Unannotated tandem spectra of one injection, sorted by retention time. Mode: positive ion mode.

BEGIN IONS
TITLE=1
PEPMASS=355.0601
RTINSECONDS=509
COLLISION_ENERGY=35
266.048 100
197.076 98
284.059 79
236.038 75
355.059 65
215.087 54
327.064 54
254.048 44
239.036 36
160.060 34
117.934 30
68.970 29
63.003 29
111.845 28
147.044 26
106.041 26
163.987 25
END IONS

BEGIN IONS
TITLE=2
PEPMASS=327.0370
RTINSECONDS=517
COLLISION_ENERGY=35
180.990 100
251.059 93
182.995 84
168.979 81
75.026 70
98.984 67
223.026 63
140.984 51
93.037 51
181.083 49
67.054 39
87.006 39
243.192 36
60.949 36
303.372 36
137.057 34
255.211 34
133.071 34
254.091 33
232.989 32
END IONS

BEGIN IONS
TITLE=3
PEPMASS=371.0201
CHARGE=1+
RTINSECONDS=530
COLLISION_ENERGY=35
197.076 100
267.045 44
215.087 36
293.025 29
337.015 27
311.035 18
249.035 16
179.066 14
355.025 8
223.056 6
285.056 6
181.045 5
141.998 5
205.045 4
156.013 4
170.029 3
132.066 3
183.061 3
199.056 3
167.029 3
241.066 2
195.061 2
371.021 2
END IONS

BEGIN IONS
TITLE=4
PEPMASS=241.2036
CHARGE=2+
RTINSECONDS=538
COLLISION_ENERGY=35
342.264 100
241.204 97
123.117 73
81.070 59
84.081 21
343.267 20
140.143 18
95.086 11
124.120 5
79.054 4
69.070 3
82.073 3
194.997 2
121.101 2
213.007 2
254.211 2
END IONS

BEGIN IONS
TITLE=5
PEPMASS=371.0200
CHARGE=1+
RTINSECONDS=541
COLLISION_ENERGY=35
197.076 100
267.045 41
215.087 34
293.025 30
337.015 28
311.035 17
249.035 14
179.066 13
355.025 7
223.056 6
156.013 4
285.056 4
141.998 4
181.045 4
205.045 3
183.061 3
132.065 3
241.066 3
167.029 2
199.055 2
170.029 2
END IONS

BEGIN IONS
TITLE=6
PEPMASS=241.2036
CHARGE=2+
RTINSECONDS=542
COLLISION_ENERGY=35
241.204 100
342.264 86
123.117 65
81.070 56
84.081 20
343.267 19
140.144 15
95.086 10
124.120 5
79.054 4
82.073 3
464.372 3
254.211 2
85.065 2
121.101 2
69.070 2
END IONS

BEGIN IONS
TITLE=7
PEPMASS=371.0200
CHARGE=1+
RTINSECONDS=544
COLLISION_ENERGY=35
197.076 100
267.045 43
215.087 36
293.025 33
337.014 30
311.035 17
249.035 16
179.066 13
355.025 7
223.056 6
285.056 5
141.998 5
205.045 4
156.013 4
241.066 4
181.045 3
170.029 3
183.061 3
132.066 3
371.020 2
199.056 2
167.030 2
END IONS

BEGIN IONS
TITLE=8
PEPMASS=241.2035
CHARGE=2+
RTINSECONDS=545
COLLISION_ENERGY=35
342.264 100
241.204 92
123.117 71
81.070 68
84.081 20
343.267 19
140.144 18
95.086 13
124.120 5
79.055 5
82.074 4
121.101 3
69.070 3
464.371 3
194.997 2
254.212 2
END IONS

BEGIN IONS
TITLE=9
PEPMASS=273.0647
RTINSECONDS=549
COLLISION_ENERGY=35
238.054 100
245.069 20
56.965 15
263.080 15
168.089 14
203.085 14
202.078 13
231.108 12
189.043 11
227.059 10
167.085 7
229.049 6
84.960 5
259.084 5
123.081 5
113.060 4
247.059 4
237.045 4
255.143 4
95.086 4
139.993 4
93.892 3
147.050 3
266.233 3
116.081 3
137.887 3
97.968 3
110.990 3
77.900 3
87.975 3
END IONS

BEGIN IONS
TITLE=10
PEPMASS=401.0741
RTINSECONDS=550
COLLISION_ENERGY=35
172.974 100
239.006 58
267.001 53
209.010 38
294.310 33
66.984 31
71.898 28
157.847 26
END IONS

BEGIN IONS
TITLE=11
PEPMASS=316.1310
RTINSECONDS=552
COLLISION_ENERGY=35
60.081 100
231.056 2
END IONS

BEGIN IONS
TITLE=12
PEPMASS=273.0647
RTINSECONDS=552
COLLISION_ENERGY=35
238.055 100
213.098 21
168.089 17
203.086 14
56.965 12
167.086 11
227.059 9
202.079 9
245.071 8
166.095 5
229.050 5
247.060 4
84.960 4
183.086 4
231.108 4
211.040 4
150.008 4
265.837 4
203.253 3
127.125 3
217.277 3
END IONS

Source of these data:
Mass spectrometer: Thermo Orbitrap ID-X tribrid
Run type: pooled QC
Sample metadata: material: Blood (plasma); chromatography: Reversed phase; Thermo Accucore C18 (100 2.1mm, 2.6um)
Title: Metabolomics of COVID patients
